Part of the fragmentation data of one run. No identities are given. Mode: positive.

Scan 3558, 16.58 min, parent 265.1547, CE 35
strong (>30%): 248.1263 177.1662
medium (5-30%): 206.1136 114.0559 152.0942 115.0839

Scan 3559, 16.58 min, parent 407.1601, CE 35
strong (>30%): 245.0938

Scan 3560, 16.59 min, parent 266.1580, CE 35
strong (>30%): 249.1976 178.1161
medium (5-30%): 177.1412 207.2149 115.1491 114.1482
weak (<5%): 153.1989 206.1588

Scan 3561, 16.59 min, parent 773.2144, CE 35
strong (>30%): 465.0979 626.9174 303.1337 611.0596
medium (5-30%): 449.2084 754.3364

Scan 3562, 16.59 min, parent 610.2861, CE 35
strong (>30%): 398.2799 449.2387 397.2532 448.2309 578.3591
medium (5-30%): 195.1130 366.2796 437.3065 369.2307 365.2673 236.1091 436.2106 368.3158 196.1755

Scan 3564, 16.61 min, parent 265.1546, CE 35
strong (>30%): 248.2082 177.0722
medium (5-30%): 206.1641 114.0998 115.1425 152.1381

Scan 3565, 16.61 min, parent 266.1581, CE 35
strong (>30%): 249.1725 178.0822
medium (5-30%): 177.0769 207.2287 115.1385 114.1459

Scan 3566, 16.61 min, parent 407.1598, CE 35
strong (>30%): 245.1047

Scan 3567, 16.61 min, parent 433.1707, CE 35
strong (>30%): 415.3264 414.3962
medium (5-30%): 397.3361 389.2196 426.8582 416.0533 343.1349 289.1077 183.9311 398.3976 386.8679 396.4417 416.6583 373.4369 360.3504 423.8630 367.2789 405.3837 379.3380
weak (<5%): 343.8085 358.3909

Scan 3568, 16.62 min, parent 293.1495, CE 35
strong (>30%): 147.1102 229.9927 275.0983
medium (5-30%): 247.0875 129.1686 130.1387
weak (<5%): 126.1616 173.2177

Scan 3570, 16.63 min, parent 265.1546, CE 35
strong (>30%): 248.1381 177.0324
medium (5-30%): 206.1372 114.1431 115.0803 152.1690

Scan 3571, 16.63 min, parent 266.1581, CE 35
strong (>30%): 249.1796 178.1757
medium (5-30%): 177.1536 207.1145 114.1168

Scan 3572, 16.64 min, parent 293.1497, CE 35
strong (>30%): 147.0896 230.0768 275.1255
medium (5-30%): 247.1300 129.1140 126.0696 173.1383 155.1416

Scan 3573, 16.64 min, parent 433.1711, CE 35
strong (>30%): 415.3870
medium (5-30%): 424.1561 416.2557 326.3176 398.4281 343.2493 392.2679 322.1952 350.7813 379.4417 351.8984 357.3554 424.8604
weak (<5%): 287.0722 355.1965 341.3534

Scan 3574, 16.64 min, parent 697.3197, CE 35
strong (>30%): 653.0972 679.2480 265.2672 640.3679
medium (5-30%): 672.5021 481.4873 535.2288 396.1526 596.1299 595.2476 502.6815 612.5574 664.4246 552.2350 226.1834 663.0602 441.2416 559.5869 248.2735 629.4451 266.1049 483.0005 651.6893 471.1486 486.9498 397.2096 573.2583 375.0092

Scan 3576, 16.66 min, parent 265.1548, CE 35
strong (>30%): 248.1640 177.1808
medium (5-30%): 206.1452 114.1539

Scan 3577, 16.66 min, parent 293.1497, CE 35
strong (>30%): 147.0583 230.0141 275.1821
medium (5-30%): 247.0948 129.1118 130.0981

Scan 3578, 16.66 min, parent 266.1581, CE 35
strong (>30%): 249.1078 178.1051
medium (5-30%): 177.1058 207.1955 115.1329 114.1441

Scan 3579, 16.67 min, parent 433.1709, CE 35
strong (>30%): 415.3127 414.3140
medium (5-30%): 416.4182 397.2930 398.0568 373.0909 361.3394 425.2121 358.8032 383.8317 312.9479 364.8416 376.2438
weak (<5%): 274.7785 235.0862 355.0544

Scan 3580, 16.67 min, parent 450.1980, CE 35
strong (>30%): 270.9084 324.9008 252.8980
medium (5-30%): 217.0537 235.0914 163.0471 145.1483 288.8936 160.9209 171.1700 252.1801 432.3427
weak (<5%): 199.1296

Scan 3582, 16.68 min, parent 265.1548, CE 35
strong (>30%): 248.1748 177.0920
medium (5-30%): 206.1639 114.1071 115.1430 256.1413 152.1160

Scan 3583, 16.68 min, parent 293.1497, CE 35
strong (>30%): 147.0690 230.0825 275.1288
medium (5-30%): 247.1147 126.1437 257.1795

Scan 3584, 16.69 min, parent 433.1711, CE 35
strong (>30%): 415.3501 423.9969 414.7216
medium (5-30%): 416.3692 336.3246 368.4261 400.9032 397.1743 403.1709 405.0507 386.8124 424.8286 344.1883 299.0562 375.6933 185.0368 271.3020 410.9453
weak (<5%): 319.2330 281.0955 396.4294 376.3263 363.3112 358.3007 361.2137 320.8208

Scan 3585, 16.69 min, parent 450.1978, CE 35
strong (>30%): 324.9052 270.9536 252.9937
medium (5-30%): 217.1382 235.0596 162.9504 270.1843 432.1800 252.1288 145.0467 161.0756 171.0952 289.0520 432.9279
weak (<5%): 199.1074

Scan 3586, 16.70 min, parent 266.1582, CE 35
strong (>30%): 249.1644 178.1513
medium (5-30%): 177.0863 207.1551 115.1277
weak (<5%): 153.0522

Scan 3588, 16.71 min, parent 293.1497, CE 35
strong (>30%): 147.0866 230.0016 275.1004
medium (5-30%): 247.1522 129.1062 130.1625
weak (<5%): 173.2002 257.2761

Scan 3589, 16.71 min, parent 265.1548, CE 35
strong (>30%): 248.1682 177.1021
medium (5-30%): 206.1921 114.1173 152.1988

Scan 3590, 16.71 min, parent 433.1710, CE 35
strong (>30%): 415.3324 299.0437 416.3480
medium (5-30%): 343.2853 271.1053 201.1016 423.2974 368.6871 312.7889 281.1383 173.1791 387.2311 396.3130 373.2904 357.3883 347.2385 392.0043 287.0305 346.0662 384.3517 344.3499 424.9038 257.0225 299.9337 407.2982 411.2068 386.4315 303.0417

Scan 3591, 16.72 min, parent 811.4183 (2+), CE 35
strong (>30%): 736.7538 680.1990 737.4848
medium (5-30%): 788.4751 680.9598 1165.5576 722.7842 666.1887 1222.5266 1164.6354 793.7042 728.1299 1166.5405 1066.4146 666.9599 802.1198
weak (<5%): 995.4866 723.5284

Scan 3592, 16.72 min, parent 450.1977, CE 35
strong (>30%): 270.8687 325.0068 252.9342
medium (5-30%): 217.1181 235.1032 162.9893 432.2567 381.2998 160.8753 288.1480 288.9887 145.0955 233.7673
weak (<5%): 252.1752 270.0603 171.1430 157.1526

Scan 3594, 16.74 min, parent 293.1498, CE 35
strong (>30%): 147.0879 230.0176 275.0714
medium (5-30%): 247.1216 129.1074 130.1525 173.1243 126.0331

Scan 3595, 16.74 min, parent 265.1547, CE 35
strong (>30%): 248.1341 177.1426
medium (5-30%): 206.2300 114.0840 115.1000 152.0538

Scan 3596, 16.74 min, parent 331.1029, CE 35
strong (>30%): 313.0191 235.1108 276.9955
medium (5-30%): 211.0836 295.0345 265.0800

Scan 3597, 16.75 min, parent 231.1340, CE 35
strong (>30%): 214.0669 129.0775 213.2057 147.0917 130.0549

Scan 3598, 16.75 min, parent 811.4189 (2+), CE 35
strong (>30%): 736.7812 680.2348 737.4642
medium (5-30%): 788.5313 680.9613 1165.5149 722.9746 666.2788 1164.5890 793.5346 1066.4614 1166.4795
weak (<5%): 1221.7692 802.3503 1065.6300

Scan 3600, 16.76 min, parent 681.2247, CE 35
strong (>30%): 667.0245 662.4282 538.0728 637.2139 519.0991 614.6348 605.8160 663.4191 342.2149 478.2827 233.0700 501.1450
medium (5-30%): 645.1071 414.6564 612.9412 654.8340 620.9136 386.2671 443.3064 618.8603 559.4589 330.3816 567.1867 321.0714 578.3193 274.2243 640.4849 386.9807

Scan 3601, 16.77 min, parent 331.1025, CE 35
strong (>30%): 313.0078 235.0720 211.0872
medium (5-30%): 277.0176 295.0740 265.1056

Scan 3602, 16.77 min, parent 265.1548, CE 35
strong (>30%): 248.1575 177.1758
medium (5-30%): 206.1113 114.1261 152.1468
weak (<5%): 256.1187

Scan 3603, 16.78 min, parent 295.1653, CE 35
strong (>30%): 207.0644 278.1814
medium (5-30%): 236.1701 182.1912 114.0929

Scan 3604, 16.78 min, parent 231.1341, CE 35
strong (>30%): 129.0910 214.1016 213.2469 147.1219
medium (5-30%): 130.0929

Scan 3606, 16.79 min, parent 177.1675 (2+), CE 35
strong (>30%): 168.7104
medium (5-30%): 203.2277 151.1881

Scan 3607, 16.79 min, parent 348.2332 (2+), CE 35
strong (>30%): 177.1593 163.0428
medium (5-30%): 168.7252 131.0605 279.3397 208.2787 160.2045 203.2633 129.2668 112.1908
weak (<5%): 207.3281

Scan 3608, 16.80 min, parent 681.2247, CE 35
strong (>30%): 651.7778 567.4258 564.7783 635.5256 663.1165 526.9496 583.5802 519.3027 646.0651 380.3112 643.6531 489.4478
medium (5-30%): 382.1686 578.8118 500.9216 656.4107 533.2647 626.2142 245.0998 612.9254 634.1932 478.5587 324.2410 544.4197 424.1978 425.0905 653.4167 247.2255

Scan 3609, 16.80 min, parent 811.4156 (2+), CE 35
strong (>30%): 736.7472 680.2493 737.5184
medium (5-30%): 1165.4359 788.2919 680.9533 722.8063 666.2341 1164.4019 793.5279 1222.4865 1166.5691 1066.5627 789.0361 723.5916
weak (<5%): 1065.3899

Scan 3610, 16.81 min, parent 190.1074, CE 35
strong (>30%): 106.0644
medium (5-30%): 172.1030 88.0586

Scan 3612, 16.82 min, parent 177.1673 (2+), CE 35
strong (>30%): 168.6940
medium (5-30%): 203.1911 151.1306

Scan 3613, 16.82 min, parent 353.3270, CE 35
strong (>30%): 279.2606
medium (5-30%): 208.2252 335.3227 207.2528 336.2869

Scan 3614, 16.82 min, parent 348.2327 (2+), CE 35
strong (>30%): 177.1547 163.0400
medium (5-30%): 131.0653 168.6729 160.2671 279.3865 208.2443 203.2075 129.2204 112.1512
weak (<5%): 151.0620 207.3045

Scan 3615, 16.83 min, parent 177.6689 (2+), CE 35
strong (>30%): 168.7983
medium (5-30%): 203.2034 151.1002

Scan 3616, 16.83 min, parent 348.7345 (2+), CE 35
strong (>30%): 177.1566 163.0362
medium (5-30%): 168.6420 131.1417 279.2560 160.2375 208.2133 203.2238 129.2341 112.2196
weak (<5%): 177.8105

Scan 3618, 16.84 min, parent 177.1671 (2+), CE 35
strong (>30%): 168.6861
medium (5-30%): 203.2117 151.1110

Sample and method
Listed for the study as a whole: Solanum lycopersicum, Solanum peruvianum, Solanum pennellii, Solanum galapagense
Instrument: LTQ-FT (Thermo Fisher Scientific)
Sample: organism: Solanum galapagense; tissue: fruit; cultivar: LA1408
Data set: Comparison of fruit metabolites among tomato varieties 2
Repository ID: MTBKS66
